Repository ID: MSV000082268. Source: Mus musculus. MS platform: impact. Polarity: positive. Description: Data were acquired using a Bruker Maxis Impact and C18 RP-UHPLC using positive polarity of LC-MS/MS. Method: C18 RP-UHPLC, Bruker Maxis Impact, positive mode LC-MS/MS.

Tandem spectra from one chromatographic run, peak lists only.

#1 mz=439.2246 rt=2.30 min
mz,intensity
424.1428,12
397.1530,6
396.1516,23
378.1391,10
356.1447,28
354.6729,6
354.1711,21
352.1950,7
350.1477,4
334.1881,8
328.1536,5
295.1023,5
267.1088,18
250.0805,6
249.0998,8
239.1139,11
235.1159,7
233.1006,6
231.0959,6
228.1055,6
227.1025,34
221.1030,24
216.1406,10
215.1382,58
199.1075,31
190.0987,6
171.1125,11
169.0951,5
162.1014,9
156.0773,6
143.1162,36
136.0801,5
111.0731,7
110.0710,100
72.0825,11
70.0660,19

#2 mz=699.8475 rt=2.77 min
mz,intensity
699.8479,33
612.2685,4
367.1392,3
253.0945,4
230.1568,12
229.1543,100
189.0865,3
171.0734,4
129.1009,25
110.0711,5

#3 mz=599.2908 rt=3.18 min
mz,intensity
597.3162,5
567.2366,5
432.1352,5
421.2178,7
395.2088,6
340.1609,6
322.1508,10
302.1642,5
299.1712,7
260.0866,5
242.0775,14
239.1131,20
230.1586,5
229.1546,100
221.1051,5
217.1186,7
217.0835,6
215.1382,8
211.1189,5
203.0667,7
197.1276,5
195.0848,5
187.1419,5
186.0842,5
185.0566,8
183.1473,6
175.0701,19
173.1287,8
159.0906,5
136.0725,10
130.0480,5
129.1030,9
120.0796,11
110.0715,22
86.0988,5
70.0664,6

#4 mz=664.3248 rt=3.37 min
mz,intensity
622.0262,6
619.3451,7
570.2345,8
521.2779,12
520.2775,52
491.1734,7
445.1977,3
424.2370,4
423.2231,13
356.2046,6
355.1968,16
346.1245,12
328.1129,15
316.1495,11
277.1184,8
265.1240,3
263.1396,5
245.0762,14
240.1346,6
237.1252,6
229.1544,3
227.1585,6
226.1539,31
217.0828,5
215.1042,4
202.1254,4
201.1232,18
187.1436,5
187.1055,6
174.1296,7
173.1278,100
136.0744,9
129.1009,24
128.1054,5
120.0807,6
101.0703,4

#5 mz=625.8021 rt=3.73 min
mz,intensity
624.0287,17
623.0268,100
622.0240,51
558.0119,4
541.0037,8
540.0026,9
478.9871,3
477.9860,4
475.9906,3
393.9672,3

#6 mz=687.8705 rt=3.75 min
mz,intensity
670.3908,4
550.1924,5
499.2767,6
463.2072,3
433.7564,4
378.2024,3
345.1898,4
344.1801,13
328.1645,3
326.1732,3
303.1654,5
298.1703,3
280.1335,17
279.1311,100
235.1027,3
231.0962,32
229.1526,7
215.1373,4
203.1005,21
199.1771,5
197.1273,3
182.0816,5
180.1026,7
129.1017,4
120.0805,5
86.0963,4
70.0650,5

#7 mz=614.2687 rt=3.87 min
mz,intensity
612.2886,3
538.2759,6
537.2387,12
536.2344,41
521.2676,5
520.2675,29
518.2264,8
503.2633,5
502.2617,37
500.2153,10
499.2948,4
498.2854,7
485.2430,6
484.2491,29
482.2504,3
481.2821,4
481.2393,4
480.2741,15
464.2671,7
463.2701,32
462.2672,100
419.1339,3
396.2611,4
395.2534,23
377.2443,4
338.2574,7
337.2538,32
319.2424,7
229.1543,7
227.1787,3
227.1415,6
208.0667,6
199.1460,3
197.1295,3
148.0020,28
126.0204,7

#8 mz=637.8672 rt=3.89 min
mz,intensity
555.2463,14
554.2488,12
542.2497,36
540.2236,18
539.2420,8
538.2360,37
537.2397,97
536.2338,100
524.2377,12
522.2418,13
462.2678,10
360.1527,11
344.1808,19
337.2471,10
326.2425,24
319.1619,23
301.1547,19
286.1487,8
279.1338,9
256.1396,8
230.1190,8
229.1173,20
228.1778,8
227.1752,89
225.1184,10
214.1201,9
213.1577,10
201.1208,13
199.1801,59
194.0819,21
186.1223,8
166.0833,11
159.0883,10
148.0745,8
136.0749,20
86.0971,19

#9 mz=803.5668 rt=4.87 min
mz,intensity
373.2730,6
360.2618,10
359.2576,43
355.2640,9
353.2443,3
343.2552,4
342.2505,25
341.2477,100
323.2371,5

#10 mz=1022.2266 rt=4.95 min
mz,intensity
817.5825,6
393.2913,3
392.2876,18
391.2842,69
375.2804,4
374.2771,26
373.2738,100
356.2666,17
355.2632,66
337.2526,8

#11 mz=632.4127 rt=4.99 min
mz,intensity
484.2679,6
483.2622,28
466.2515,7
465.2516,21
447.2431,17
437.2809,5
431.2756,6
430.2307,5
429.2278,9
419.7616,7
374.2734,7
373.2715,16
356.2680,17
355.2633,100
345.1398,5
313.1441,6
241.1947,5
227.1298,5
215.1394,7
173.1313,6
126.0212,9

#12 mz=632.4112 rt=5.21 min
mz,intensity
484.2668,4
483.2653,19
467.2545,4
466.2563,21
465.2523,60
448.2444,6
447.2428,27
437.7761,4
437.2753,7
431.2767,4
429.2371,4
428.7691,9
428.2678,14
420.2682,3
419.7641,11
419.2643,15
410.7570,6
410.2568,12
401.2505,6
392.2503,4
374.2744,18
373.2740,65
357.2683,5
356.2667,28
355.2628,100
337.2500,6
213.1637,3
147.1165,4

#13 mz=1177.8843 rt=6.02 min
mz,intensity
786.5961,7
785.5926,13
376.2928,5
375.2895,17
359.2853,3
358.2822,26
357.2789,100
339.2682,5

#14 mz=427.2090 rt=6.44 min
mz,intensity
427.2080,100
369.1948,6
189.1279,6
151.0739,8
149.0961,9

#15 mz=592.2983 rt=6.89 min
mz,intensity
592.2983,40
461.2418,8
460.2396,26
444.2310,4
443.2323,22
442.2306,100
302.1594,4
301.1541,13
180.1019,8

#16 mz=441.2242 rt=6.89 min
mz,intensity
441.2266,100
439.2821,4
165.0885,4
149.0953,26

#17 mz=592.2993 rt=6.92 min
mz,intensity
592.2991,11
590.3885,4
589.3599,4
467.2371,5
466.2382,11
460.2405,10
444.2307,3
443.2318,8
442.2283,40
303.1707,21
302.1578,24
301.1537,100
299.1386,8
180.1001,36
124.0737,4

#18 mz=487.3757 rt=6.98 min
mz,intensity
487.3756,100
485.3225,9
478.2323,3
477.2305,15
459.2181,3
450.2621,3
431.2516,7
429.3017,5
371.2928,6
318.3211,4
289.2197,3
191.0494,4
175.1439,3
147.1181,3
135.1180,3

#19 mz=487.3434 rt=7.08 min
mz,intensity
485.3231,48
484.3450,100
449.2516,26
439.2119,70
431.2466,19
307.1589,90
289.1497,55
165.0931,26

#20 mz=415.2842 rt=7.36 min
mz,intensity
373.2239,11
356.2183,4
355.2138,16
339.2105,4
337.2043,6
166.0928,7
165.0899,100
151.0749,4
137.0962,4

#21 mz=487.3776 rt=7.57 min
mz,intensity
487.3743,100
485.3578,15
485.3250,18
484.3451,8
461.2585,4
449.2626,8
329.2000,11
321.2775,7
197.0812,9
187.0375,8

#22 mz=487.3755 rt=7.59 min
mz,intensity
487.3759,100
485.3535,12
485.3216,13
479.2634,4
462.2646,3
461.2597,6
450.2673,3
449.2599,8
443.2418,5
331.2146,3
330.2068,4
329.1988,16
321.2734,8
311.1866,9
187.0358,9
151.0719,3

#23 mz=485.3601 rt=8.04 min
mz,intensity
485.3597,100
483.3426,2
323.2759,1
322.2793,7
321.2763,35
187.0712,1
186.0635,1

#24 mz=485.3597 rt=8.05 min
mz,intensity
485.3591,100
483.3912,2
483.3440,3
322.2780,12
321.2763,58
187.0710,2
186.0630,2
165.0892,2

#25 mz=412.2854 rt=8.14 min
mz,intensity
412.2839,100
394.2749,26
370.2792,12
369.2073,19
337.2051,18
244.1685,17
202.1604,15
151.0783,12
149.0942,14
148.0762,18
137.0598,12

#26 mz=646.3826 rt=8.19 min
mz,intensity
391.2272,3
367.2261,5
326.2199,20
325.2160,91
262.1517,9
261.1481,50
218.1249,13
217.1218,100
177.0911,4
175.1104,8
161.0595,20

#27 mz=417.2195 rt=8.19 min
mz,intensity
327.2201,3
326.2213,23
325.2170,100
175.1109,3

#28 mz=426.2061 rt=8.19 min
mz,intensity
358.0671,4
342.0979,3
342.0405,3
340.0976,7
339.0927,4
338.0967,12
326.2209,25
325.2165,100

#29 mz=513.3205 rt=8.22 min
mz,intensity
511.3445,7
263.1258,5
237.1082,16
235.0965,5
231.1008,9
203.1100,5
198.0822,6
197.0799,100
169.0866,5
167.1027,5
161.1318,5
154.0580,7
147.1147,7
135.1176,6
133.0971,6
123.1214,6

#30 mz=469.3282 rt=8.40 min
mz,intensity
469.3270,100
467.3133,1
453.2962,1
320.2643,7
319.2603,32
318.2524,1
231.0992,1
214.0924,2
213.0895,6
190.0587,2
187.0354,9
174.0624,1
173.0561,7
172.0490,15
151.0751,2

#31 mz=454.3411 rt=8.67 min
mz,intensity
454.3407,100
305.2837,7
205.1198,5
177.0949,8
172.0523,16
165.0914,14

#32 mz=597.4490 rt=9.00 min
mz,intensity
597.4487,100
595.4335,66
319.2202,3
318.2162,10
317.2084,2
316.2051,2
259.2028,3
219.1370,3
205.1189,3

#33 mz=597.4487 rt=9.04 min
mz,intensity
597.4485,100
595.4342,54
468.3561,2
318.2139,9
317.2087,8
316.1965,5
247.1286,3
219.1324,3
189.1223,2
133.0988,2
